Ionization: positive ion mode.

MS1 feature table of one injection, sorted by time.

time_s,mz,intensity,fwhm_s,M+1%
447,115.054,5.9e3,3,-
447,810.596,5.2e3,3,53
447,273.183,4.8e3,2,-
447,782.562,4.6e3,3,41
447,175.147,4.4e3,3,-
447,131.085,4.1e3,3,-
447,129.068,3.6e3,3,-
447,219.138,3.6e3,2,-
447,161.133,3.5e3,3,-
447,207.136,3.4e3,4,-
448,199.187,8.4e3,119,-
448,259.166,7.7e3,3,-
448,452.172,7.3e3,5,-
448,215.179,7.2e3,2,-
448,269.227,6.5e3,3,-
448,245.154,5.7e3,3,-
448,453.158,5.1e3,4,-
448,467.116,4.6e3,4,37
448,737.383,4.3e3,3,43
448,382.162,4.3e3,4,-
448,287.201,4.3e3,3,-
448,441.200,3.9e3,4,27
448,233.152,3.9e3,2,-
448,606.548,3.4e3,6,-
448,201.167,3.2e3,3,-
448,247.167,6.4e3,5,-
448,419.204,3.6e3,4,35
449,592.465,4.5e3,4,-
449,679.417,4.4e3,3,44
449,709.488,4.0e3,4,-
450,471.331,3.7e3,50,-
450,384.308,3.2e3,10,-
450,166.106,4.6e3,19,-
450,383.277,4.3e3,9,-
450,109.075,3.7e3,46,-
450,310.311,7.3e3,4,-
450,151.034,6.1e3,1,-
450,382.322,6.0e3,1,-
450,77.038,5.6e3,1,-
451,256.263,1.8e4,5,15
451,428.335,6.2e3,23,29
451,149.082,5.7e3,71,-
451,359.240,3.9e3,12,-
451,142.982,5.7e3,5,-
451,378.297,8.5e3,10,27
451,229.143,5.7e3,5,-
451,163.097,3.2e3,51,-
452,311.151,1.2e4,3,27
452,352.178,1.2e4,3,25
452,255.232,5.3e3,3,-
452,334.206,4.8e3,2,-
452,318.228,4.8e3,1,-
452,293.177,3.9e3,3,-
452,471.334,3.8e3,1,-
452,219.210,1.2e4,4,19
452,238.222,6.2e3,4,-
452,218.148,3.4e3,2,-
452,236.070,3.2e3,12,-
453,450.289,6.7e3,4,-
453,796.538,4.5e3,2,49
453,368.198,9.4e3,3,49
453,455.180,8.7e3,3,26
453,377.186,7.9e3,3,51
453,159.076,6.6e3,2,-
453,753.358,3.5e3,3,-
454,735.670,1.0e4,3,-
454,721.185,1.0e4,2,-
454,804.395,6.3e3,3,59
454,378.184,3.5e3,3,-
454,633.518,7.1e3,3,43
454,787.410,4.8e3,3,45
454,484.471,4.4e3,4,28
454,354.294,1.1e4,6,24
454,443.121,3.6e3,4,34
455,259.206,1.4e4,3,-
455,743.414,1.4e4,3,28
455,217.158,1.3e4,2,-
455,128.062,1.1e4,3,-
455,411.181,1.0e4,6,23
455,135.117,8.4e3,3,-
455,421.269,8.4e3,41,24
455,185.130,7.3e3,2,-
455,592.469,7.3e3,17,34
455,121.100,6.6e3,3,-
455,147.116,6.2e3,3,-
455,189.124,6.0e3,3,-
455,588.440,5.9e3,4,33
455,161.095,5.4e3,3,-
455,629.546,4.5e3,19,33
455,566.453,4.2e3,14,29
455,739.396,3.9e3,4,-
455,243.210,3.5e3,3,-
455,443.117,3.5e3,4,-
455,241.194,3.2e3,3,-
455,703.572,3.2e3,9,46
455,758.375,3.2e3,3,46
455,687.389,2.2e4,4,41
455,810.592,2.1e4,3,41
455,207.138,2.1e4,3,12
455,782.559,1.9e4,4,36
455,605.548,1.8e4,15,34
455,733.379,1.4e4,3,47
455,627.533,1.4e4,18,43
455,788.614,1.1e4,14,44
455,203.179,1.0e4,3,18
455,603.532,9.7e3,22,45
455,802.534,9.4e3,3,41
455,115.054,9.2e3,3,-
455,131.084,9.1e3,3,-
455,755.371,8.1e3,3,39
455,177.163,7.9e3,3,16
455,171.116,7.9e3,3,-
455,191.178,7.3e3,3,-
455,209.152,7.2e3,4,-
455,91.054,7.2e3,3,-
455,149.093,6.5e3,2,-
455,614.453,6.5e3,4,34
455,175.148,6.2e3,3,-
455,346.272,6.0e3,3,-
455,307.669,5.9e3,2,-
455,193.122,5.8e3,3,-
455,358.164,5.3e3,4,-
455,163.148,5.1e3,3,-
455,145.101,5.1e3,3,-
455,790.555,4.8e3,36,36
455,609.484,4.7e3,3,41
455,137.132,4.5e3,3,-
455,653.435,4.2e3,4,46
455,173.132,3.9e3,3,-
455,187.146,3.5e3,3,-
455,756.374,3.4e3,2,-
455,575.499,3.2e3,13,-
455,213.164,3.2e3,3,-
455,417.198,2.3e4,3,18
455,835.662,2.2e4,3,48
455,782.566,1.8e4,3,38
455,813.680,1.5e4,35,50
455,485.185,1.1e4,4,23
455,245.224,1.1e4,2,-
455,614.446,6.5e3,3,34
455,465.239,6.1e3,5,27
455,577.517,5.9e3,28,55
455,768.582,5.7e3,4,-
455,105.070,5.7e3,3,-
455,443.251,5.7e3,36,-
455,151.149,5.6e3,4,-
455,129.068,4.9e3,4,-
455,133.100,4.8e3,1,-
455,117.069,4.7e3,3,-
455,852.546,4.6e3,4,47
455,181.121,3.8e3,3,-
455,263.198,3.7e3,3,-
456,828.547,1.5e4,4,-
456,365.179,1.1e4,3,-
456,429.154,3.9e3,6,-
456,418.200,4.3e3,3,-
457,428.168,3.4e3,5,-
457,425.287,2.3e4,3,23
458,199.187,1.0e4,82,-
458,133.063,4.6e3,4,-
458,166.105,4.8e3,4,-
458,217.104,9.0e3,5,-
458,460.270,3.7e3,2,-
458,516.391,3.4e3,3,-
459,313.252,1.4e4,3,25
459,385.178,7.6e3,3,-
459,353.232,5.3e3,3,-
459,547.487,4.0e3,8,-
459,295.242,3.2e3,3,-
459,220.026,3.2e3,12,-
459,149.083,5.5e3,3,-
460,391.200,4.5e3,3,-
460,727.465,3.8e3,2,-
460,443.214,1.9e4,2,-
460,437.193,1.3e4,6,25
460,511.201,1.2e4,2,23
460,677.446,6.0e3,3,44
460,909.541,3.6e3,8,54
461,189.164,1.1e4,3,-
461,768.583,1.0e4,4,40
461,546.485,1.0e4,9,-
461,161.132,9.9e3,3,-
461,788.616,8.7e3,7,-
461,425.268,8.5e3,1,-
461,207.174,8.2e3,3,-
461,341.159,6.8e3,3,-
461,689.400,6.1e3,4,38
461,713.434,4.8e3,4,-
461,757.383,4.7e3,3,43
461,259.242,4.6e3,4,-
461,219.207,3.9e3,4,-
461,455.168,3.9e3,5,-
461,167.142,3.5e3,3,-
461,365.194,3.2e3,3,-
461,403.283,1.4e4,3,-
461,175.147,1.2e4,3,13
461,344.241,1.1e4,4,35
461,465.238,1.1e4,2,24
461,614.449,1.0e4,3,35
461,149.133,8.9e3,2,-
461,193.158,8.6e3,3,-
461,360.220,8.5e3,4,-
461,852.546,8.4e3,5,52
461,147.116,8.4e3,3,-
461,133.100,8.3e3,3,-
461,163.148,8.0e3,3,-
461,179.142,7.7e3,3,-
461,263.530,7.3e3,2,-
461,105.069,5.4e3,3,-
461,165.126,5.3e3,3,-
461,119.085,5.3e3,3,-
461,421.266,5.2e3,5,-
461,878.577,4.7e3,4,-
461,109.100,4.6e3,2,-
461,854.560,4.5e3,4,-
461,91.054,4.5e3,3,-
461,378.295,4.3e3,3,-
461,543.477,4.2e3,3,-
461,441.298,4.0e3,5,-
461,95.085,3.4e3,3,-
461,181.160,3.3e3,3,-
461,750.507,3.2e3,4,65
461,622.438,3.2e3,15,-
461,707.375,1.6e4,3,37
461,639.388,1.3e4,4,38
461,808.581,1.2e4,4,36
461,776.515,1.1e4,4,39
461,465.233,1.1e4,3,23
461,753.582,7.9e3,4,-
461,341.164,7.5e3,4,-
461,725.551,7.0e3,4,44
461,221.227,6.6e3,3,-
461,775.362,5.9e3,3,41
461,414.269,5.9e3,18,-
461,794.598,5.7e3,4,44
461,941.605,5.6e3,3,65
461,303.218,5.4e3,4,-
461,826.533,3.7e3,4,43
461,404.308,3.4e3,5,-
462,461.186,2.1e4,3,19
462,627.433,1.4e4,2,-
462,760.581,8.7e3,47,-
462,852.554,8.4e3,4,-
462,695.419,6.0e3,3,36
462,334.161,4.4e3,4,-
462,158.964,3.9e3,3,-
462,473.146,3.5e3,4,-
462,582.368,6.6e3,24,-
462,896.536,3.7e3,4,-
462,798.544,3.4e3,3,-
462,182.961,4.6e3,97,-
462,909.532,3.2e3,3,59
463,218.148,4.9e3,8,-
463,133.063,4.0e3,20,-
464,313.271,9.9e3,4,25
464,592.471,3.8e3,8,-
464,111.021,3.9e3,3,-
464,761.586,3.2e3,22,-
465,515.358,3.9e3,45,-
466,628.535,3.4e3,14,-
466,384.309,4.2e3,5,-
466,628.528,3.3e3,5,-
467,245.099,3.1e3,6,-
467,210.127,4.7e3,3,-
468,560.408,4.5e3,4,55
468,604.436,3.6e3,7,-
468,577.520,3.2e3,19,-
468,356.313,2.2e4,3,23
468,400.293,4.9e3,2,-
468,111.091,4.7e3,32,-
468,331.262,1.6e4,3,25
469,375.229,1.2e4,3,21
469,69.994,5.3e3,22,-
469,218.151,4.6e3,3,-
469,540.449,3.6e3,4,-
469,236.073,5.5e3,3,-
469,378.296,3.9e3,5,24
469,627.533,5.9e3,16,-
469,247.167,4.9e3,4,-
470,201.975,3.6e3,24,-
470,400.303,5.2e3,34,-
470,92.504,3.2e3,23,-
470,578.416,3.7e3,18,-
471,351.225,2.3e4,3,19
471,802.534,1.4e4,4,48
471,345.210,1.0e4,3,23
471,194.153,1.9e4,125,-
471,289.250,1.1e4,2,-
471,419.213,6.5e3,3,-
471,487.202,3.7e3,3,-
471,100.957,7.6e3,25,-
471,709.491,4.9e3,24,-
472,91.505,1.8e4,25,-
472,165.989,1.2e4,90,-
472,538.341,8.0e3,32,-
472,218.151,4.8e3,4,-
472,426.301,3.7e3,1,-
472,248.055,3.3e3,3,-
472,788.616,8.4e3,21,-
472,371.101,7.3e3,3,32
472,355.068,6.4e3,3,38
472,111.020,4.9e3,7,-
472,248.059,3.7e3,2,-
472,559.132,2.4e4,3,41
472,99.513,1.5e4,24,-
472,382.328,1.1e4,4,26
472,349.183,3.5e3,9,-
473,427.304,7.2e3,46,-
473,460.271,4.2e3,16,-
473,384.306,3.8e3,3,-
473,177.116,3.3e3,2,-
474,142.988,6.6e3,25,-
474,140.996,1.5e4,32,-
474,91.008,4.0e3,22,-
475,98.961,1.9e4,26,-
475,406.264,8.0e3,58,-
475,100.510,6.4e3,24,-
475,184.986,1.6e4,25,-
476,361.235,2.4e4,55,-
476,217.104,1.2e4,16,-
476,143.959,9.9e3,24,-
476,337.103,7.2e3,39,19
476,247.163,5.0e3,5,-
476,284.910,4.6e3,31,-
476,472.361,1.0e4,13,-
476,516.384,7.8e3,20,40
476,145.954,4.5e3,24,-
476,382.322,3.2e3,4,-
476,103.956,1.9e4,143,-
476,560.411,5.5e3,32,-
476,731.537,4.6e3,7,-
476,604.435,4.5e3,13,-
476,89.507,3.9e3,36,-
476,421.234,3.3e3,11,-
477,349.179,3.3e3,3,-
477,186.980,6.8e3,24,12
478,667.555,7.3e3,4,49
478,145.957,4.3e3,3,-
478,218.151,3.9e3,2,-
478,124.202,3.6e3,13,-
479,428.335,1.1e4,21,-
479,166.106,6.9e3,19,-
479,111.092,5.6e3,6,-
479,247.167,4.7e3,2,-
479,220.023,4.6e3,4,-
479,384.304,4.2e3,3,-
479,218.148,3.8e3,2,-
479,315.195,3.6e3,9,-
480,370.329,4.7e3,3,-
480,460.269,4.6e3,6,-
480,520.380,4.1e3,3,36
480,332.331,1.9e4,2,-
480,393.212,1.0e4,1,-
480,241.883,9.8e3,1,-
480,310.310,8.4e3,1,-
480,167.988,7.1e3,26,-
480,262.133,3.3e3,2,-
481,377.241,2.1e4,3,19
481,389.199,1.4e4,3,20
481,471.330,4.4e3,18,-
481,803.540,4.2e3,4,-
481,387.197,4.2e3,3,-
481,520.371,4.0e3,4,37
481,466.530,3.7e3,3,-
481,513.212,3.5e3,4,-
481,406.535,8.3e3,3,-
481,360.323,4.8e3,6,-
481,603.533,3.5e3,8,-
481,422.301,1.5e4,6,21
481,709.496,4.2e3,6,-
481,321.314,3.4e3,6,-
482,166.105,7.5e3,10,-
482,758.561,3.1e3,26,-
482,536.517,1.0e4,4,36
482,247.167,5.1e3,3,-
482,282.281,3.5e3,4,-
482,562.534,1.2e4,4,43
483,384.306,3.9e3,4,-
483,327.196,3.4e3,11,-
483,329.271,3.3e3,15,-
483,111.091,5.7e3,3,-
483,427.307,6.3e3,4,-
483,588.552,3.9e3,3,54
483,282.277,3.7e3,3,-
484,605.544,4.4e3,3,-
484,731.539,6.7e3,27,-
484,220.023,4.8e3,5,-
484,627.535,3.3e3,8,-
484,781.552,7.5e3,32,-
485,704.521,7.7e3,33,38
485,393.215,5.3e3,4,24
485,104.106,3.5e3,21,-
485,582.369,8.8e3,30,-
485,811.592,6.6e3,3,-
486,111.020,4.4e3,2,-
486,676.545,1.8e4,14,-
486,768.574,3.9e3,3,-
486,730.536,1.7e4,28,-
486,833.582,3.2e3,9,-
487,494.316,1.2e4,61,-
